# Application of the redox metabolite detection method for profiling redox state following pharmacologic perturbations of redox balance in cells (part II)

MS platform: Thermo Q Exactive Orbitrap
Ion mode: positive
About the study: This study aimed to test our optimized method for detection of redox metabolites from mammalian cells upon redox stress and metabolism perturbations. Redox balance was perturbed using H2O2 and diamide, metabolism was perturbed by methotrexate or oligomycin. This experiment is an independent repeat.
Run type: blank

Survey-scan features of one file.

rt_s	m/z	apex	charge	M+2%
760	280.162	2.3e4	-	-
760	223.180	2.3e4	-	-
760	157.133	1.8e4	-	-
762	106.086	3.3e4	-	-
762	206.066	3.2e4	-	-
762	204.087	2.9e4	-	-
762	227.183	2.1e4	-	-
764	620.434	3.5e4	-	-
764	135.080	3.2e4	-	-
764	115.075	3.2e4	-	-
764	257.152	3.2e4	-	-
764	297.959	2.9e4	-	-
764	178.130	2.8e4	-	-
764	612.180	2.7e4	-	-
764	123.080	2.4e4	-	-
764	166.975	2.2e4	-	-
767	275.175	3.5e4	-	-
767	213.159	3.4e4	-	-
767	438.378	3.2e4	-	-
767	262.143	3.0e4	-	-
767	194.140	2.9e4	-	-
767	336.325	2.8e4	-	-
767	158.081	2.7e4	-	-
767	403.304	2.4e4	-	-
767	211.107	2.3e4	-	-
767	341.269	2.3e4	-	-
767	436.341	2.2e4	-	-
767	91.054	1.8e4	-	-
767	120.044	1.8e4	-	-
769	304.175	3.8e4	-	-
769	109.101	3.2e4	-	-
769	285.180	3.2e4	-	-
769	178.035	3.0e4	-	-
769	127.075	2.8e4	-	-
769	217.950	2.8e4	-	-
769	83.014	2.4e4	-	-
769	445.119	2.3e4	-	-
769	116.107	2.3e4	-	-
769	159.168	2.1e4	-	-
771	582.271	3.7e4	-	-
771	186.145	3.0e4	-	-
771	350.898	2.7e4	-	-
771	170.129	2.5e4	-	-
771	232.169	2.2e4	-	-
771	165.091	2.1e4	-	-
773	169.086	3.1e4	-	-
773	207.174	3.1e4	-	-
773	194.154	3.0e4	-	-
773	89.107	2.8e4	-	-
773	201.159	2.7e4	-	-
773	159.149	2.6e4	-	-
773	685.200	2.6e4	-	-
775	200.164	4.2e4	-	-
775	183.101	3.7e4	-	-
775	358.879	3.0e4	-	-
775	223.096	2.4e4	-	-
778	223.063	3.5e4	-	-
778	142.086	3.0e4	-	-
778	620.434	2.8e4	-	-
778	185.153	2.8e4	-	-
778	191.128	2.3e4	-	-
778	421.321	2.2e4	-	-
778	152.107	1.8e4	-	-
780	185.117	3.4e4	-	-
780	236.112	3.2e4	-	-
780	219.983	3.2e4	-	-
780	139.075	3.0e4	-	-
780	160.181	2.7e4	-	-
780	127.112	2.5e4	-	-
780	759.219	2.0e4	-	-
782	145.170	3.4e4	-	-
782	214.180	3.3e4	-	-
782	302.868	3.2e4	-	-
782	344.227	3.2e4	-	-
782	157.133	2.9e4	-	-
782	238.143	2.9e4	-	-
782	253.964	2.7e4	-	-
782	157.122	2.6e4	-	-
782	235.080	2.5e4	-	-
782	237.169	2.4e4	-	-
782	148.172	2.3e4	-	-
782	166.975	2.2e4	-	-
782	146.212	2.0e4	-	-
784	117.091	3.9e4	-	-
784	210.196	3.6e4	-	-
784	128.070	3.5e4	-	-
784	207.174	2.9e4	-	-
784	576.409	2.8e4	-	-
784	198.123	2.7e4	-	-
784	223.180	2.5e4	-	-
784	123.080	2.4e4	-	-
784	142.938	2.3e4	-	-
786	434.334	4.1e4	-	-
786	280.162	3.5e4	-	-
786	663.452	3.2e4	-	-
786	193.158	3.1e4	-	-
786	233.174	3.0e4	-	-
786	84.011	2.9e4	-	-
786	272.258	2.9e4	-	-
786	357.282	2.5e4	-	-
